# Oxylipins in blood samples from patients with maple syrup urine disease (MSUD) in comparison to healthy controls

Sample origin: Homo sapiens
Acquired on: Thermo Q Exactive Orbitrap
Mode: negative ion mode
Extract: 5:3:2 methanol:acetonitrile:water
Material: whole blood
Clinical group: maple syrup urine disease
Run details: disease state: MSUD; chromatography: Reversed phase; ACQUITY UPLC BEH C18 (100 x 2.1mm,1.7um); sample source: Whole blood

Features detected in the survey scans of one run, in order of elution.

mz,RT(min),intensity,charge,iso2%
408.934,0.52,1.7e5,-,-
208.952,0.52,1.7e5,-,-
210.949,0.52,1.7e5,-,-
149.949,0.52,1.6e5,-,-
142.982,0.52,1.6e5,-,-
346.903,0.52,1.4e5,-,-
208.960,0.52,1.4e5,-,-
230.909,0.52,1.2e5,-,-
297.878,0.52,1.1e5,-,-
424.912,0.52,9.3e4,-,-
286.922,0.52,7.3e4,-,-
136.939,0.53,5.4e5,-,-
203.004,0.53,3.1e5,-,-
376.910,0.53,2.4e5,-,-
217.020,0.53,2.1e5,-,-
421.888,0.53,2.0e5,-,-
155.978,0.53,1.9e5,-,-
220.971,0.53,1.8e5,-,-
171.014,0.53,1.8e5,-,-
256.964,0.53,1.3e5,-,-
222.968,0.53,1.3e5,-,-
384.960,0.53,1.2e5,-,-
323.943,0.53,1.2e5,-,-
294.902,0.53,1.2e5,-,-
188.988,0.53,1.1e5,-,-
202.108,0.53,1.1e5,-,-
309.905,0.53,9.9e4,-,-
248.140,0.53,8.7e4,-,-
423.885,0.53,8.2e4,-,-
195.113,0.53,7.8e4,-,-
201.984,0.53,7.7e4,-,-
306.910,0.53,3.4e5,-,-
392.897,0.53,2.9e5,-,-
278.925,0.53,2.1e5,-,-
427.933,0.53,1.7e5,-,-
393.897,0.53,1.5e5,-,-
284.995,0.53,1.4e5,-,-
377.912,0.53,1.3e5,-,-
460.884,0.53,1.3e5,-,-
364.901,0.53,1.3e5,-,-
122.951,0.53,1.2e5,-,-
139.983,0.53,1.2e5,-,-
400.902,0.53,1.0e5,-,-
156.085,0.53,8.1e4,-,-
307.907,0.54,4.3e5,-,-
390.934,0.54,2.6e5,-,-
166.932,0.54,2.5e5,-,-
270.980,0.54,2.4e5,-,-
540.914,0.54,1.7e5,-,-
236.932,0.54,1.3e5,-,-
588.903,0.54,1.3e5,-,-
296.890,0.54,1.3e5,-,-
507.875,0.54,1.2e5,-,-
394.896,0.54,1.2e5,-,-
243.036,0.54,6.9e4,-,-
475.923,0.54,2.3e5,-,-
102.987,0.54,2.1e5,-,-
378.907,0.54,1.8e5,-,-
131.986,0.54,1.5e5,-,-
316.985,0.54,1.5e5,-,-
615.901,0.54,1.4e5,-,-
247.962,0.54,1.3e5,-,-
568.907,0.54,1.2e5,-,-
410.871,0.54,1.1e5,-,-
312.934,0.54,1.1e5,-,-
229.020,0.54,9.9e4,-,-
320.936,0.55,3.3e5,1,-
522.854,0.55,1.9e5,-,-
324.939,0.55,1.1e5,-,-
636.834,0.55,1.1e5,-,-
210.124,0.55,9.2e4,-,-
434.916,0.55,8.4e4,-,-
278.908,0.55,4.6e5,-,-
632.877,0.55,2.4e5,1,-
360.941,0.55,2.2e5,-,-
760.836,0.55,2.1e5,1,74
392.887,0.55,1.9e5,-,-
117.039,0.55,1.4e5,-,-
332.963,0.55,1.3e5,-,-
286.957,0.55,1.1e5,-,-
730.882,0.55,7.8e4,-,-
358.945,0.56,5.2e5,-,-
474.922,0.56,5.1e5,-,-
473.926,0.56,5.0e5,-,-
322.942,0.56,3.9e5,-,-
602.883,0.56,3.7e5,-,-
618.861,0.56,3.5e5,1,54
630.878,0.56,3.4e5,-,-
118.965,0.56,3.4e5,-,-
408.874,0.56,3.4e5,-,-
406.910,0.56,3.0e5,-,-
504.880,0.56,3.0e5,-,-
548.853,0.56,2.9e5,-,-
173.030,0.56,2.7e5,-,-
631.879,0.56,2.6e5,-,-
359.946,0.56,2.4e5,-,-
603.884,0.56,2.4e5,-,-
604.882,0.56,2.4e5,-,-
234.935,0.56,2.4e5,-,-
614.900,0.56,2.2e5,-,-
646.856,0.56,2.2e5,1,62
506.876,0.56,2.2e5,-,-
426.919,0.56,2.1e5,1,52
189.007,0.56,2.1e5,-,-
260.942,0.56,2.1e5,-,-
417.928,0.56,2.0e5,-,-
336.913,0.56,2.0e5,-,-
616.899,0.56,2.0e5,1,-
308.906,0.56,2.0e5,-,-
434.872,0.56,2.0e5,-,-
520.892,0.56,1.9e5,-,-
422.887,0.56,1.9e5,-,-
586.906,0.56,1.9e5,1,-
744.858,0.56,1.8e5,-,-
746.857,0.56,1.7e5,1,-
334.952,0.56,1.6e5,-,-
401.950,0.56,1.6e5,-,-
409.874,0.56,1.6e5,-,-
745.860,0.56,1.6e5,-,-
303.947,0.56,1.5e5,-,-
523.853,0.56,1.4e5,-,-
437.866,0.56,1.4e5,-,-
374.922,0.56,1.4e5,-,-
216.969,0.56,1.3e5,-,-
538.831,0.56,1.3e5,-,-
252.901,0.56,1.2e5,-,-
436.867,0.56,1.2e5,-,-
536.868,0.56,1.2e5,-,-
269.960,0.56,1.2e5,-,-
542.913,0.56,1.2e5,-,-
310.871,0.56,1.1e5,-,-
254.899,0.56,1.1e5,-,-
243.980,0.56,1.1e5,-,-
253.964,0.56,1.0e5,-,-
550.848,0.56,1.0e5,-,-
390.917,0.56,9.7e4,-,-
662.833,0.56,8.9e4,-,-
446.943,0.56,7.8e4,-,-
292.930,0.56,3.0e5,-,-
266.925,0.56,2.1e5,-,-
322.933,0.56,2.0e5,-,-
286.975,0.56,1.5e5,-,-
450.894,0.56,1.1e5,-,-
287.970,0.56,1.0e5,-,-
336.949,0.56,9.9e4,-,-
184.097,0.56,8.4e4,-,-
373.059,0.57,4.0e5,-,-
426.932,0.57,3.9e5,-,-
454.927,0.57,3.9e5,1,-
178.948,0.57,3.2e5,-,-
556.892,0.57,3.0e5,-,-
600.862,0.57,2.8e5,-,-
584.885,0.57,2.6e5,1,53
389.037,0.57,2.6e5,-,-
359.044,0.57,2.5e5,-,-
557.893,0.57,2.2e5,-,-
428.930,0.57,2.0e5,-,-
538.890,0.58,5.3e5,-,-
222.037,0.58,3.4e5,-,-
442.907,0.58,2.4e5,-,-
312.952,0.58,1.8e5,-,-
261.076,0.58,1.4e5,-,-
372.899,0.58,3.6e5,-,-
622.852,0.58,3.5e5,-,-
476.921,0.58,2.1e5,-,-
258.918,0.59,5.0e5,-,-
327.066,0.59,2.5e5,-,-
229.058,0.59,1.9e5,-,-
164.946,0.59,1.8e5,-,-
296.882,0.59,4.3e5,-,-
222.049,0.59,3.9e5,-,-
199.069,0.59,3.4e5,-,-
236.140,0.59,1.4e5,-,-
384.861,0.60,4.6e5,-,-
368.886,0.60,3.7e5,-,-
300.899,0.60,3.7e5,-,-
238.932,0.60,3.5e5,-,-
130.956,0.60,3.0e5,-,-
284.925,0.60,2.4e5,-,-
120.954,0.60,4.7e5,-,-
354.841,0.60,3.9e5,-,-
218.934,0.60,3.7e5,-,-
170.943,0.60,3.3e5,-,-
186.917,0.60,3.3e5,-,-
232.910,0.60,3.0e5,-,-
330.836,0.60,3.0e5,-,-
213.049,0.60,2.3e5,-,-
312.865,0.60,2.2e5,-,-
244.877,0.61,4.3e5,-,-
328.839,0.61,4.3e5,-,-
344.812,0.61,3.9e5,-,-
262.848,0.61,3.7e5,-,-
346.810,0.61,3.2e5,-,-
154.995,0.61,2.2e5,-,-
318.512,0.61,1.9e5,-,-
202.892,0.61,1.7e5,-,-
228.903,0.61,1.6e5,-,-
276.825,0.61,3.0e5,-,-
420.742,0.61,1.8e5,-,-
211.001,0.61,1.6e5,-,-
450.878,0.62,4.9e5,-,-
606.075,0.62,3.9e5,-,-
172.985,0.62,3.4e5,-,-
414.797,0.62,3.2e5,-,-
460.907,0.62,3.0e5,-,-
429.011,0.62,2.9e5,-,-
408.852,0.62,2.1e5,-,-
402.771,0.62,1.8e5,-,-
308.916,0.62,1.8e5,-,-
176.935,0.62,1.5e5,-,-
558.065,0.62,5.3e5,-,-
434.904,0.62,4.6e5,-,-
709.039,0.62,4.5e5,-,-
655.110,0.62,4.3e5,-,-
693.066,0.62,3.4e5,-,-
246.874,0.62,3.2e5,-,-
370.896,0.62,3.0e5,-,-
209.066,0.62,2.4e5,-,-
742.070,0.62,2.4e5,-,-
766.998,0.62,2.3e5,-,-
782.970,0.62,2.1e5,-,-
436.901,0.62,2.0e5,-,-
247.093,0.63,5.4e5,-,-
113.023,0.63,5.0e5,-,-
143.034,0.63,3.4e5,-,-
464.907,0.63,3.4e5,-,-
354.062,0.63,3.3e5,-,-
538.840,0.63,3.2e5,-,-
444.933,0.63,3.1e5,-,-
386.869,0.63,3.1e5,-,-
681.069,0.63,2.9e5,-,-
643.113,0.63,2.8e5,-,-
278.822,0.63,2.7e5,-,-
266.807,0.63,2.6e5,-,-
390.954,0.63,2.6e5,-,-
322.804,0.63,2.5e5,-,-
478.884,0.63,1.9e5,-,-
430.017,0.63,1.9e5,-,-
371.024,0.63,1.9e5,-,-
488.730,0.63,1.8e5,-,-
484.910,0.64,5.1e5,-,-
448.999,0.64,4.9e5,-,-
516.858,0.64,4.7e5,-,-
131.035,0.64,4.6e5,-,-
410.977,0.64,4.6e5,-,-
520.868,0.64,3.7e5,-,-
398.823,0.64,3.7e5,-,-
536.842,0.64,3.7e5,-,-
444.953,0.64,3.4e5,-,-
462.928,0.64,3.2e5,-,-
522.866,0.64,2.9e5,-,-
190.038,0.64,2.9e5,-,-
357.029,0.64,2.9e5,-,-
411.043,0.64,2.7e5,-,-
504.895,0.64,2.7e5,-,-
466.939,0.64,2.6e5,-,-
430.962,0.64,2.4e5,-,-
164.947,0.64,2.4e5,-,-
594.800,0.64,2.3e5,-,-
170.832,0.64,2.0e5,-,-
408.968,0.64,1.8e5,-,-
101.023,0.64,4.9e5,-,-
201.038,0.64,4.8e5,-,-
388.995,0.64,4.1e5,-,-
180.059,0.64,3.8e5,-,-
338.778,0.64,3.1e5,-,-
276.846,0.64,2.9e5,-,-
580.824,0.64,2.6e5,-,-
448.933,0.64,2.5e5,-,-
387.115,0.64,2.5e5,-,-
393.006,0.64,2.5e5,-,-
304.833,0.64,2.3e5,-,-
260.026,0.64,1.7e5,-,-
472.756,0.64,1.7e5,-,-
574.817,0.65,4.3e5,-,-
464.973,0.65,4.1e5,-,-
516.887,0.65,3.4e5,-,-
596.798,0.65,2.9e5,-,-
426.980,0.65,2.7e5,-,-
260.872,0.65,2.4e5,-,-
164.071,0.65,2.3e5,-,-
612.771,0.65,2.2e5,-,-
234.848,0.65,5.1e5,-,-
476.905,0.65,4.9e5,-,-
514.861,0.65,4.9e5,-,-
460.930,0.65,4.7e5,-,-
556.846,0.65,4.4e5,-,-
266.817,0.65,4.2e5,-,-
268.814,0.65,3.3e5,-,-
325.125,0.65,2.9e5,-,-
252.840,0.65,2.9e5,-,-
394.739,0.65,2.9e5,-,-
410.713,0.65,2.9e5,-,-
298.114,0.65,2.8e5,-,-
484.646,0.65,2.4e5,-,-
302.836,0.65,2.3e5,-,-
392.743,0.65,2.2e5,-,-
632.776,0.65,2.0e5,-,-
177.967,0.65,2.0e5,-,-
458.643,0.66,4.4e5,-,-
478.902,0.66,4.2e5,-,-
250.843,0.66,4.1e5,-,-
154.897,0.66,3.8e5,-,-
558.843,0.66,3.5e5,-,-
340.749,0.66,3.2e5,-,-
188.020,0.66,3.1e5,-,-
324.775,0.66,3.0e5,-,-
572.818,0.66,3.0e5,-,-
352.755,0.66,2.8e5,-,-
470.669,0.66,2.2e5,-,-
496.903,0.66,2.2e5,-,-
670.731,0.66,2.1e5,-,-
220.991,0.66,2.0e5,-,-
226.949,0.66,4.4e5,-,-
176.009,0.66,4.2e5,-,-
287.052,0.66,4.1e5,-,-
161.993,0.66,4.0e5,-,-
416.679,0.66,3.6e5,-,-
168.027,0.66,3.6e5,-,-
342.746,0.66,3.5e5,-,-
402.681,0.66,3.4e5,-,-
155.064,0.66,3.4e5,-,-
160.914,0.66,2.6e5,-,-
199.022,0.66,2.5e5,-,-
494.906,0.66,2.5e5,-,-
516.602,0.66,2.3e5,-,-
284.099,0.66,2.1e5,-,-
590.791,0.66,2.0e5,-,-
648.750,0.66,1.9e5,-,-
421.987,0.66,1.8e5,-,-
125.009,0.66,1.8e5,-,-
344.723,0.67,4.2e5,-,-
340.729,0.67,3.9e5,-,-
404.015,0.67,3.8e5,-,-
326.772,0.67,3.7e5,-,-
422.970,0.67,3.7e5,-,-
254.817,0.67,3.7e5,-,-
474.617,0.67,3.7e5,-,-
292.807,0.67,3.4e5,-,-
270.791,0.67,3.2e5,-,-
288.817,0.67,2.9e5,-,-
456.648,0.67,2.8e5,-,-
444.666,0.67,2.7e5,-,-
398.708,0.67,2.5e5,-,-
468.672,0.67,2.4e5,-,-
474.637,0.67,2.4e5,-,-
518.884,0.67,2.4e5,-,-
312.823,0.67,2.2e5,-,-
203.994,0.67,2.0e5,-,-
419.989,0.67,5.1e5,-,-
242.923,0.67,5.0e5,-,-
294.804,0.67,5.0e5,-,-
476.614,0.67,4.1e5,-,-
205.017,0.67,3.9e5,-,-
246.832,0.67,3.5e5,-,-
214.048,0.67,3.1e5,-,-
398.687,0.67,3.0e5,-,-
454.653,0.67,3.0e5,-,-
442.669,0.67,2.9e5,-,-
142.914,0.67,2.6e5,-,-
536.570,0.67,2.6e5,-,-
296.801,0.67,2.5e5,-,-
192.863,0.67,2.4e5,-,-
384.731,0.67,2.4e5,-,-
212.020,0.67,2.1e5,-,-
414.682,0.67,2.1e5,-,-
243.918,0.67,2.0e5,-,-
301.878,0.67,1.9e5,-,-
418.677,0.67,1.9e5,-,-
257.934,0.68,5.1e5,-,-
320.765,0.68,5.0e5,-,-
246.785,0.68,4.9e5,-,-
384.711,0.68,4.5e5,-,-
380.721,0.68,4.5e5,-,-
262.759,0.68,4.4e5,-,-
452.656,0.68,4.3e5,-,-
315.893,0.68,4.2e5,-,-
460.640,0.68,4.1e5,-,-
482.559,0.68,3.9e5,-,-
386.708,0.68,3.7e5,-,-
344.032,0.68,3.5e5,-,-
676.404,0.68,3.5e5,-,-
532.576,0.68,3.4e5,-,-
480.562,0.68,3.3e5,-,-
330.747,0.68,3.3e5,-,-
208.845,0.68,3.3e5,-,-
132.885,0.68,3.2e5,-,-
406.996,0.68,3.1e5,-,-
382.714,0.68,2.8e5,-,-
227.944,0.68,2.7e5,-,-
306.741,0.68,2.6e5,-,-
512.564,0.68,2.6e5,-,-
306.788,0.68,2.6e5,-,-
450.659,0.68,2.6e5,-,-
114.893,0.68,2.5e5,-,-
520.550,0.68,2.4e5,-,-
183.035,0.68,2.4e5,-,-
368.737,0.68,2.4e5,-,-
462.638,0.68,2.2e5,-,-
230.810,0.68,2.2e5,-,-
